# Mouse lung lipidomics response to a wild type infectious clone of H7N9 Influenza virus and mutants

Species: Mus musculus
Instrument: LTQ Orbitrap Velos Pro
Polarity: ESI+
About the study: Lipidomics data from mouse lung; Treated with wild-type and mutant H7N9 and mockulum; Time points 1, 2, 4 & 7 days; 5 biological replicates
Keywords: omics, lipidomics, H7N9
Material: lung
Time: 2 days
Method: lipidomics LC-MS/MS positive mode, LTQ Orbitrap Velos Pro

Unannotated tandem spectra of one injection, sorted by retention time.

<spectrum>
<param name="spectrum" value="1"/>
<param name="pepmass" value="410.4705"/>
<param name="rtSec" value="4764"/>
<productMz>100.114 115.105 123.155 178.170 180.088 216.982 237.199 279.115 280.284 292.050 311.237 336.352 347.429 350.290 351.256 365.403 368.381 369.232 374.380 375.403 392.343 393.367</productMz>
<ab>24 5 6 5 6 83 5 7 11 6 14 5 9 35 13 12 7 11 6 18 100 75</ab>
</spectrum>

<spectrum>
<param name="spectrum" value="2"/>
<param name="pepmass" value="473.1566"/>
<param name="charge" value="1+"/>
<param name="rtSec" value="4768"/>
<productMz>103.075 116.968 195.035 237.082 267.118 341.156 361.157 417.218</productMz>
<ab>13 19 100 37 6 4 9 14</ab>
</spectrum>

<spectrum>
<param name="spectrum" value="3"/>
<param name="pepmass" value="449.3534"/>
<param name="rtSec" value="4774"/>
<productMz>95.085 100.112 101.134 111.117 123.116 135.960 145.928 149.022 150.026 298.990 331.650 352.071 361.307 389.257 394.186 431.428 449.355</productMz>
<ab>7 14 5 7 11 5 6 18 14 5 6 5 6 6 5 5 100</ab>
</spectrum>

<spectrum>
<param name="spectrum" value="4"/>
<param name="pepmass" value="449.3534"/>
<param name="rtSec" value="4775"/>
<productMz>85.104 99.102 141.066 142.102 143.136 149.077 150.104 289.094 290.151 291.154 307.144 308.150 309.182 361.317 389.404 391.342 430.503 431.363 432.351 433.166</productMz>
<ab>28 17 65 47 15 5 4 35 79 100 6 24 34 4 21 9 5 62 7 5</ab>
</spectrum>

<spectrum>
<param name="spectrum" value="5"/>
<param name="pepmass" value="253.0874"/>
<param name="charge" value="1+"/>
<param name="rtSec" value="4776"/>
<productMz>123.154 169.009 193.063 195.031 197.094 207.161 210.981 217.155 225.177 235.167</productMz>
<ab>5 9 17 22 5 9 100 13 4 60</ab>
</spectrum>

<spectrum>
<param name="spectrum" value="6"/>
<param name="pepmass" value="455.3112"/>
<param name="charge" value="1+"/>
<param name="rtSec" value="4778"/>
<productMz>209.127 223.068 267.210 283.198 295.232 315.068 323.232 325.125 351.320 353.198 359.219 367.259 381.247 395.371 397.253 399.215 409.374 410.395 413.436 419.356 437.354 438.364</productMz>
<ab>9 9 11 7 9 16 10 24 7 7 10 11 17 31 21 9 7 11 8 16 100 40</ab>
</spectrum>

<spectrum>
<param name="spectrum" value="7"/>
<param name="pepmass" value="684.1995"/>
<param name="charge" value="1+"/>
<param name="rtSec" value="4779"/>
<productMz>149.044 167.055 221.083 223.062 225.042 239.094 281.050 285.008 299.060 341.016 355.068 359.027 400.983 418.993 429.087 474.999 569.401</productMz>
<ab>32 5 32 6 29 17 11 24 14 63 59 100 10 7 32 5 5</ab>
</spectrum>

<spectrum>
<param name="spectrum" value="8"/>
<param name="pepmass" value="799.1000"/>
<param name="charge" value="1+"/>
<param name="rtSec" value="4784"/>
<productMz>184.060 411.119 428.980 524.627 547.300 605.024 617.226 657.705 679.937 711.705 724.616 736.613 738.835 739.715 740.878 753.766 755.644 756.560 763.526 765.625 780.664 781.800</productMz>
<ab>20 13 30 12 18 17 12 26 16 15 17 14 28 84 47 12 28 22 26 26 100 94</ab>
</spectrum>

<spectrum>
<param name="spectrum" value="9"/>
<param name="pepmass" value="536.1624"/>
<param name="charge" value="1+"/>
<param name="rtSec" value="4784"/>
<productMz>100.112 149.044 167.055 221.084 223.063 239.094 281.050 299.061 326.964 341.017 344.975 359.027 415.035 417.856 476.868</productMz>
<ab>7 60 13 12 9 6 71 100 7 10 24 15 37 11 9</ab>
</spectrum>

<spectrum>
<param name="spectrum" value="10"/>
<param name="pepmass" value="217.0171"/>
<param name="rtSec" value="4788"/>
<productMz>115.125 133.136 155.031 156.163 157.041 158.084 170.055 173.052 175.180 175.998 185.057 189.157 199.055 200.089</productMz>
<ab>4 4 36 6 67 26 5 37 7 36 12 9 100 11</ab>
</spectrum>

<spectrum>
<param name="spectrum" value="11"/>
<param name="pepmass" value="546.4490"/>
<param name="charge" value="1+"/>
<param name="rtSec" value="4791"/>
<productMz>446.087 447.321 528.447 529.451</productMz>
<ab>5 100 12 19</ab>
</spectrum>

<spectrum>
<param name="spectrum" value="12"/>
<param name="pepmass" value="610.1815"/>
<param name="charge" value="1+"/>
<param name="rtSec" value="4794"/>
<productMz>100.112 149.044 167.055 221.083 225.041 239.094 266.998 281.050 283.262 285.008 299.060 326.964 344.975 355.068 400.982 415.036 418.993</productMz>
<ab>6 42 8 51 6 26 14 30 22 100 42 5 17 95 24 7 17</ab>
</spectrum>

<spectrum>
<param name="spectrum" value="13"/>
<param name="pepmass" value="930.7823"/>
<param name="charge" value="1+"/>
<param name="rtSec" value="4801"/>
<productMz>548.565 576.451 594.623 595.393 606.575 630.612 631.700 633.871 646.551 699.669 784.769 833.113 856.870 870.009 870.842 871.593 886.302 895.099 895.988 897.083 912.845 913.947</productMz>
<ab>11 29 11 13 11 11 33 14 11 15 13 13 18 24 32 13 14 14 10 15 100 41</ab>
</spectrum>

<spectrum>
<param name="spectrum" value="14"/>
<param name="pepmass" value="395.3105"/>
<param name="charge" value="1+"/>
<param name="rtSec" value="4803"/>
<productMz>97.034 109.138 123.054 125.058 151.139 165.216 179.229 191.173 193.221 223.231 265.262 295.142 307.288 335.204 337.225 349.307 351.287 353.273 359.328 377.321 378.329</productMz>
<ab>6 9 11 6 15 6 7 4 7 5 6 5 5 30 12 6 5 5 24 100 15</ab>
</spectrum>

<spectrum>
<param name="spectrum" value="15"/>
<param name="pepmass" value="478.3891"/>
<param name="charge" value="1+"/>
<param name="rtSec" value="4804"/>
<productMz>418.319 433.343 443.249 460.394 461.321</productMz>
<ab>7 100 4 24 9</ab>
</spectrum>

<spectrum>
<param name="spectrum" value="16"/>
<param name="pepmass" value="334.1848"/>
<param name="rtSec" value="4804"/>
<productMz>95.084 97.064 101.059 113.059 124.165 142.136 169.084 180.100 197.906 274.179 285.314 316.188 316.227 316.295</productMz>
<ab>36 100 63 67 30 32 48 36 35 63 33 87 66 41</ab>
</spectrum>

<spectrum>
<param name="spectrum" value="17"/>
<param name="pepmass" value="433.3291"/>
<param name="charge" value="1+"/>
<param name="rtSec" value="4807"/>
<productMz>99.076 127.062 141.079 148.956 210.905 275.098 289.080 293.157 307.201 318.928 320.944 322.912 373.141 415.358 416.269</productMz>
<ab>16 65 67 18 5 98 100 29 33 5 46 31 6 21 7</ab>
</spectrum>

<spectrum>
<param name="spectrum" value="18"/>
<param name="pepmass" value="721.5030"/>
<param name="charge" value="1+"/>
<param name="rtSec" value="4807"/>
<productMz>100.112 184.072 185.075 197.077 239.069 286.790 312.060 405.309 546.609 564.692</productMz>
<ab>10 100 10 5 4 4 4 5 4 5</ab>
</spectrum>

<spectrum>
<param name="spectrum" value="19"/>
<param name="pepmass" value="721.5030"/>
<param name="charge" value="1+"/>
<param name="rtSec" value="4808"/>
<productMz>184.054 335.357 469.417 475.256 517.359 521.380 533.472 575.430 578.552 589.441 591.398 595.502 633.440 647.389 659.743 661.580 662.707 677.574 685.832 702.956 703.706 704.633</productMz>
<ab>40 13 11 11 14 13 16 19 13 16 23 12 19 20 11 93 21 13 12 37 100 23</ab>
</spectrum>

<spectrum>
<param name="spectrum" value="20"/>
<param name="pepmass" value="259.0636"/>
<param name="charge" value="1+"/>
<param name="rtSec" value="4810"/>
<productMz>111.044 135.128 147.136 151.181 156.171 157.048 159.053 171.126 183.068 185.104 189.186 199.142 201.198 203.123 213.145 217.154 223.138 224.220 227.228 231.221 241.154 242.178</productMz>
<ab>6 5 6 8 5 10 10 6 6 6 8 27 14 10 6 36 7 4 9 5 100 32</ab>
</spectrum>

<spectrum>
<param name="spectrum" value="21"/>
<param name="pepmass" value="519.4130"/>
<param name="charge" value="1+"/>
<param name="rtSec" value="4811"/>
<productMz>195.098 255.198 313.221 325.180 327.293 387.378 420.401 431.466 445.275 459.312 460.482 461.332 473.553 474.349 475.514 477.512 483.382 500.569 501.476 502.393 503.139 511.077</productMz>
<ab>6 12 10 6 6 8 8 10 13 23 8 21 10 8 7 5 13 13 100 29 7 7</ab>
</spectrum>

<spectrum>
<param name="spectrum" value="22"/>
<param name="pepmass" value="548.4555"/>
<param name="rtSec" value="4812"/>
<productMz>270.293 305.207 306.163 417.329 418.267 448.373 449.327 463.345 474.490 475.540 486.569 487.800 488.451 489.341 490.236 491.162 492.534 493.306 512.422 513.449 530.439 531.461</productMz>
<ab>5 8 6 6 10 11 34 5 8 10 6 8 20 7 25 8 6 6 9 6 100 36</ab>
</spectrum>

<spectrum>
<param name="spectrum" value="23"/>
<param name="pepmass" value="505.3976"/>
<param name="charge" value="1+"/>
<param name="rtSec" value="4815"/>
<productMz>205.137 209.082 283.142 343.187 391.386 411.258 415.123 417.359 422.903 429.375 431.374 445.349 446.200 447.246 459.922 461.991 469.369 476.688 487.420 488.520 489.541 497.166</productMz>
<ab>4 5 8 5 5 7 7 9 6 7 8 22 7 10 10 7 11 5 100 25 5 28</ab>
</spectrum>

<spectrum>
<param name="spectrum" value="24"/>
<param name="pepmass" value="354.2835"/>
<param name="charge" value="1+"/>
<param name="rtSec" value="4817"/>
<productMz>103.053 175.054 336.396 337.226</productMz>
<ab>100 68 7 32</ab>
</spectrum>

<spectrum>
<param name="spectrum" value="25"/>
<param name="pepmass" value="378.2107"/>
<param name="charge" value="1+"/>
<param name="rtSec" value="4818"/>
<productMz>99.009 101.113 109.104 111.084 113.035 123.047 248.153 279.161 284.991 290.155 291.137 315.290 318.110 319.148 320.172 321.109 331.343 343.158 359.288 360.269 361.177 361.958</productMz>
<ab>13 8 8 11 10 10 12 8 7 8 9 8 47 15 20 8 7 19 19 100 43 7</ab>
</spectrum>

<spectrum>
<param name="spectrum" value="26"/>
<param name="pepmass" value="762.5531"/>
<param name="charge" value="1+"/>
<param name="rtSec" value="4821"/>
<productMz>100.112 184.072 495.264 551.326 607.388</productMz>
<ab>100 76 8 16 12</ab>
</spectrum>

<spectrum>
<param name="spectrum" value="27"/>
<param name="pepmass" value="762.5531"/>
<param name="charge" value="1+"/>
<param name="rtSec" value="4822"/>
<productMz>183.969 607.401 663.446 744.667</productMz>
<ab>14 11 100 6</ab>
</spectrum>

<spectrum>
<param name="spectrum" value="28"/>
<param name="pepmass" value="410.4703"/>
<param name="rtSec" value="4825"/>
<productMz>100.096 216.953 222.100 267.164 278.248 311.234 336.357 349.268 350.234 351.198 352.370 353.143 364.441 365.222 368.354 369.111 374.298 375.391 382.443 392.267 393.224 394.279</productMz>
<ab>10 74 8 5 6 6 6 8 29 11 9 9 6 14 6 11 14 11 6 100 84 6</ab>
</spectrum>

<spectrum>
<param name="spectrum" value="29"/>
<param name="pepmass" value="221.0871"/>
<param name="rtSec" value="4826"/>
<productMz>102.952 104.968 116.968 118.983 132.999 160.926 161.030 179.040 221.087</productMz>
<ab>3 8 5 68 4 4 47 15 100</ab>
</spectrum>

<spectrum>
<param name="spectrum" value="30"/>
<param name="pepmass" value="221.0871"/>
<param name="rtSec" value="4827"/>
<productMz>109.077 121.035 123.111 135.148 137.080 139.165 147.132 161.094 163.160 165.076 175.081 177.197 178.108 179.117 180.063 185.128 193.037 203.124 204.021</productMz>
<ab>7 5 6 5 6 5 13 35 18 11 23 15 9 21 6 5 9 100 8</ab>
</spectrum>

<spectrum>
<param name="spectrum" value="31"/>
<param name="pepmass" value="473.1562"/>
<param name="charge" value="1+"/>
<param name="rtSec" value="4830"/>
<productMz>103.075 116.968 167.154 181.082 195.035 209.077 237.082 255.120 267.119 296.940 361.158 417.217</productMz>
<ab>18 16 4 6 100 5 36 6 8 5 8 17</ab>
</spectrum>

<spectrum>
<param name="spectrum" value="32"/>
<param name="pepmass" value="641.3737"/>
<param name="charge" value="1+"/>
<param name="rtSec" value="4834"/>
<productMz>195.020 283.326 284.329 311.337 405.413 425.267 435.465 459.317 469.487 495.437 511.335 528.785 539.285 567.399 581.502 583.475 597.518 607.513 611.442 622.596 623.573 624.539</productMz>
<ab>35 21 22 16 15 10 9 11 15 9 10 9 9 14 25 32 10 12 10 18 100 22</ab>
</spectrum>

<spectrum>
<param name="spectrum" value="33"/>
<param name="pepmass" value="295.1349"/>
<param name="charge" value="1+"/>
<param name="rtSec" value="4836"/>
<productMz>123.043 137.074 179.161 211.242 221.159 235.100 237.073 249.220 253.153 259.211 267.222 277.175 278.181</productMz>
<ab>7 4 5 4 6 13 100 7 5 8 5 79 9</ab>
</spectrum>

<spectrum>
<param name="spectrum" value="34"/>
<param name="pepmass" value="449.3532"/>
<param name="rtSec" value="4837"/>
<productMz>100.120 141.122 142.101 143.191 149.070 150.029 289.068 290.174 291.146 307.177 308.212 309.178 323.203 361.407 389.308 391.248 403.281 405.332 413.355 431.366 432.462 433.262</productMz>
<ab>12 71 58 14 6 5 45 100 91 10 30 35 5 6 29 14 9 7 12 79 11 7</ab>
</spectrum>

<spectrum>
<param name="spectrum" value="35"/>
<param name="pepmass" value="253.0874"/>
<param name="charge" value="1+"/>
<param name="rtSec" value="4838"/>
<productMz>100.112 108.926 109.101 116.968 126.937 132.962 150.973 168.983 195.035 195.100 211.030 211.153 217.158</productMz>
<ab>8 95 5 10 17 28 6 100 8 4 17 4 5</ab>
</spectrum>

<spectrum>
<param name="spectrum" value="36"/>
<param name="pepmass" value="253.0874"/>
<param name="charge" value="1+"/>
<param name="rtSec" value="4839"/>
<productMz>168.941 179.147 192.997 195.010 196.952 207.118 210.978 217.170 235.147</productMz>
<ab>10 4 15 26 6 9 100 14 63</ab>
</spectrum>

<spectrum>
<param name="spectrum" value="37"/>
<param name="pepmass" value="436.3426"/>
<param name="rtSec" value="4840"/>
<productMz>100.066 376.340 391.267 417.345 418.343 419.274</productMz>
<ab>38 6 100 5 20 10</ab>
</spectrum>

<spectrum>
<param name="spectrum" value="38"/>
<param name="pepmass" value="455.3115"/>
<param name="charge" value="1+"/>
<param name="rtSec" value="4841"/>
<productMz>209.162 237.110 255.208 267.207 281.181 307.195 315.159 325.201 329.240 341.298 356.250 367.267 381.291 393.303 395.232 397.248 399.098 409.322 410.387 419.364 437.248 438.424</productMz>
<ab>19 13 11 20 11 13 20 26 31 17 10 23 18 9 47 21 24 11 9 21 100 69</ab>
</spectrum>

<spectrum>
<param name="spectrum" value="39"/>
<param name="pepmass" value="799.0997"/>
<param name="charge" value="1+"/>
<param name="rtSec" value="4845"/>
<productMz>184.069 411.007 427.098 429.142 509.293 525.806 605.160 617.189 629.454 657.665 669.471 699.740 710.404 737.829 738.938 739.624 740.707 741.697 755.632 756.745 780.658 781.709</productMz>
<ab>9 11 8 23 8 14 16 16 8 11 10 13 10 12 31 59 40 11 18 17 70 100</ab>
</spectrum>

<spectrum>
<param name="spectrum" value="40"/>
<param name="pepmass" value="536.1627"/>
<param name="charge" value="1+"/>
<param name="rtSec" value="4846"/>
<productMz>100.112 149.044 167.055 221.083 223.063 239.093 281.050 299.061 326.964 341.016 344.975 359.027 415.035 417.856 476.869</productMz>
<ab>5 58 12 12 10 7 75 100 6 10 24 15 48 12 12</ab>
</spectrum>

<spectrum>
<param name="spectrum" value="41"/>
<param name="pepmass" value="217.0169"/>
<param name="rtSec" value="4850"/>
<productMz>111.080 133.072 149.126 155.072 157.002 157.926 159.019 161.012 171.192 173.055 175.095 175.987 181.048 183.148 185.175 189.123 199.103 200.117</productMz>
<ab>5 4 5 28 100 26 13 10 8 60 15 34 8 6 4 10 75 15</ab>
</spectrum>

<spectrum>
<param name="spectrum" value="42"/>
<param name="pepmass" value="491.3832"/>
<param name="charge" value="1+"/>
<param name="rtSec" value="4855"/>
<productMz>329.078 333.223 392.350 403.235 417.315 431.236 433.422 434.503 435.335 445.466 446.422 449.237 450.123 453.165 455.277 472.534 473.418 474.443 482.674</productMz>
<ab>5 4 8 11 6 31 12 8 4 5 5 5 10 5 12 5 100 15 7</ab>
</spectrum>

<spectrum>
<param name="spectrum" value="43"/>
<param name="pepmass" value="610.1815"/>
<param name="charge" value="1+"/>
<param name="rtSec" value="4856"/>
<productMz>100.112 149.044 167.054 221.083 225.042 239.094 266.998 268.977 281.050 283.262 285.008 299.060 344.975 355.068 400.983 415.036 418.994</productMz>
<ab>7 39 9 54 6 26 15 5 32 20 100 43 15 82 25 6 16</ab>
</spectrum>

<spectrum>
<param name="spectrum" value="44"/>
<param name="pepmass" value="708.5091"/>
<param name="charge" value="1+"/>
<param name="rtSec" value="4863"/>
<productMz>100.112 184.073 448.804 495.264 514.887 516.903 532.898 540.884 542.882 550.912 551.326 558.949 607.389 622.805 663.452</productMz>
<ab>5 10 13 60 19 7 6 10 10 4 100 7 66 14 17</ab>
</spectrum>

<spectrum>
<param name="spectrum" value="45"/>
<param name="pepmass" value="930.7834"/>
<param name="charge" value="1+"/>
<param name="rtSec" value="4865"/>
<productMz>594.514 603.598 631.104 631.842 674.515 747.896 755.253 775.719 784.650 810.869 814.910 842.748 856.763 868.234 869.535 871.063 887.076 888.954 894.946 896.216 912.960 914.025</productMz>
<ab>14 7 10 22 7 8 11 7 10 10 8 10 11 8 15 26 15 7 17 9 100 25</ab>
</spectrum>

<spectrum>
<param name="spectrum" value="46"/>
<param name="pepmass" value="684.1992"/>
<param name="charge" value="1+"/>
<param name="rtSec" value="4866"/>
<productMz>100.112 149.044 167.055 221.083 223.063 225.042 239.094 281.050 285.008 299.061 341.016 355.068 359.027 400.984 418.995 429.087 474.999 569.406</productMz>
<ab>5 31 7 35 6 27 16 13 20 15 67 59 100 11 7 35 5 4</ab>
</spectrum>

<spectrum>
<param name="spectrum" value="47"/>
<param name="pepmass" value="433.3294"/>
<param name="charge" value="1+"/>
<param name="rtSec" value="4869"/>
<productMz>85.106 99.068 127.013 141.059 148.957 210.927 275.024 289.058 293.126 307.230 318.880 320.899 322.875 373.187 414.419 415.296 416.220</productMz>
<ab>33 14 64 64 19 6 99 100 32 24 8 43 36 5 4 22 7</ab>
</spectrum>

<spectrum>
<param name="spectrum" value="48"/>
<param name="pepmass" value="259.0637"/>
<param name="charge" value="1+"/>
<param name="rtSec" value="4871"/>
<productMz>123.086 135.015 139.040 149.018 151.155 157.091 158.986 175.200 177.174 185.108 193.119 195.204 199.117 203.236 213.114 214.055 216.147 217.026 218.060 231.181 241.217 242.161</productMz>
<ab>7 12 8 7 6 17 14 17 17 23 11 10 39 21 18 10 13 100 7 12 88 28</ab>
</spectrum>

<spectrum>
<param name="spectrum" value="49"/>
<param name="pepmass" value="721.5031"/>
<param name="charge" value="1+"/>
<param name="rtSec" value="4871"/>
<productMz>100.112 101.126 108.124 123.041 131.980 147.185 181.082 184.072 185.076 401.490 531.389 533.287 546.247 611.898 701.370</productMz>
<ab>9 5 4 6 6 4 6 100 15 6 6 6 5 5 5</ab>
</spectrum>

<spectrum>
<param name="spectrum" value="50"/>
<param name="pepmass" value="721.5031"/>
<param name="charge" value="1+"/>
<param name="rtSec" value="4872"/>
<productMz>183.993 469.426 477.313 485.404 501.316 533.415 550.622 559.309 578.669 589.494 591.383 597.605 603.589 623.669 633.387 647.223 661.544 663.463 665.238 675.794 703.489 704.420</productMz>
<ab>22 11 13 12 13 21 12 10 15 10 22 15 15 21 16 18 64 27 10 14 100 19</ab>
</spectrum>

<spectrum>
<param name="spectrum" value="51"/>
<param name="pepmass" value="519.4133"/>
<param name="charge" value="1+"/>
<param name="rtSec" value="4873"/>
<productMz>255.155 267.200 281.109 313.268 387.219 419.363 420.482 431.351 443.229 445.346 457.426 459.359 461.336 462.377 474.398 475.488 483.434 500.563 501.424 502.343 503.225 510.510</productMz>
<ab>10 6 9 8 11 7 8 8 5 6 9 24 26 6 9 6 6 13 100 24 13 7</ab>
</spectrum>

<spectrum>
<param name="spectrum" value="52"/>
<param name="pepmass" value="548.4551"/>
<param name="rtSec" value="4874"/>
<productMz>305.092 306.145 349.257 387.265 417.139 418.211 448.342 449.415 460.480 463.408 471.399 475.468 485.308 486.586 488.524 490.455 491.358 503.444 512.339 513.366 530.407 531.402</productMz>
<ab>22 9 5 5 7 14 10 38 5 6 5 14 6 5 12 29 7 8 8 9 100 42</ab>
</spectrum>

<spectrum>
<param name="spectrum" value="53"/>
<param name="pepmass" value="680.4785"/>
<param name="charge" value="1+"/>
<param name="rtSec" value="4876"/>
<productMz>486.696 550.377 599.701 606.484 617.610 620.495 622.023 624.412 626.978 644.937 662.456 663.450</productMz>
<ab>8 4 4 10 5 12 7 27 17 8 100 31</ab>
</spectrum>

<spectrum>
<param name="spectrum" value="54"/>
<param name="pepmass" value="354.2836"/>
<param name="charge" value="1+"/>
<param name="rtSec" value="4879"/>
<productMz>103.025 175.056 337.223</productMz>
<ab>100 68 30</ab>
</spectrum>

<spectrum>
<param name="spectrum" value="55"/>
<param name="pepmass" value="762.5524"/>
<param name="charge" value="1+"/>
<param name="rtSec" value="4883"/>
<productMz>100.112 184.073 495.264 551.327 607.389</productMz>
<ab>100 75 8 15 11</ab>
</spectrum>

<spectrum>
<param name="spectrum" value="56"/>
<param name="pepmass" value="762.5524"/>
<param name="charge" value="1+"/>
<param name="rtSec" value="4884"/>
<productMz>184.037 607.533 663.472 744.706</productMz>
<ab>14 8 100 8</ab>
</spectrum>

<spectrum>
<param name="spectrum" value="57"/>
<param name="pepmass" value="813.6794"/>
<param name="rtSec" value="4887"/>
<productMz>184.038 628.582 753.738 754.834 755.827 795.105 795.794 796.720</productMz>
<ab>100 14 10 11 9 10 45 5</ab>
</spectrum>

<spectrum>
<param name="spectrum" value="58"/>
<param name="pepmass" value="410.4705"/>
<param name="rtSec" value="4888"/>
<productMz>100.122 152.030 165.196 216.984 222.269 238.154 293.235 294.360 297.223 311.316 336.217 339.214 350.285 351.243 352.356 365.332 366.672 369.148 374.359 375.255 392.332 393.270</productMz>
<ab>11 4 6 78 4 4 4 5 8 7 8 4 39 17 11 9 4 13 16 8 100 46</ab>
</spectrum>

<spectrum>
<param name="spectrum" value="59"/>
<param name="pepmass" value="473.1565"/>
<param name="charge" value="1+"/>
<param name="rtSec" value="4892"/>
<productMz>100.112 103.075 116.968 195.035 209.078 237.082 255.118 267.119 296.940 361.156 417.217</productMz>
<ab>5 21 19 100 4 37 7 7 5 10 14</ab>
</spectrum>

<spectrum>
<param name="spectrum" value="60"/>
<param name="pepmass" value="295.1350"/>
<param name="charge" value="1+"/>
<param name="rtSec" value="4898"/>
<productMz>123.108 137.143 149.127 157.066 181.153 221.168 234.995 237.072 237.948 239.205 249.207 253.202 259.283 276.201 277.201 278.271</productMz>
<ab>10 5 7 7 5 7 16 98 9 5 10 7 14 4 100 8</ab>
</spectrum>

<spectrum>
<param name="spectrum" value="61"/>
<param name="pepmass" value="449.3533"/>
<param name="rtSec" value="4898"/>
<productMz>95.085 100.112 109.101 123.116 149.023 150.026 151.027 203.989 344.236 407.913 431.435 449.357</productMz>
<ab>10 7 9 10 13 9 6 4 4 4 7 100</ab>
</spectrum>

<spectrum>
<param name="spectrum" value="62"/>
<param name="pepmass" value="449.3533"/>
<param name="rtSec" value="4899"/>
<productMz>85.100 86.101 99.132 100.072 141.022 142.036 143.133 148.924 150.000 289.087 290.138 291.106 307.102 308.137 309.150 361.294 389.336 391.322 413.323 431.326 432.385 433.268</productMz>
<ab>23 9 21 10 74 52 17 8 5 37 100 95 8 28 38 9 24 9 6 60 9 14</ab>
</spectrum>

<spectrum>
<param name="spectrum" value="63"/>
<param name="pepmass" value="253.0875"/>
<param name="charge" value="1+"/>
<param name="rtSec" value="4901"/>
<productMz>168.958 193.007 194.979 207.105 210.928 217.126 235.121</productMz>
<ab>6 15 18 5 100 12 48</ab>
</spectrum>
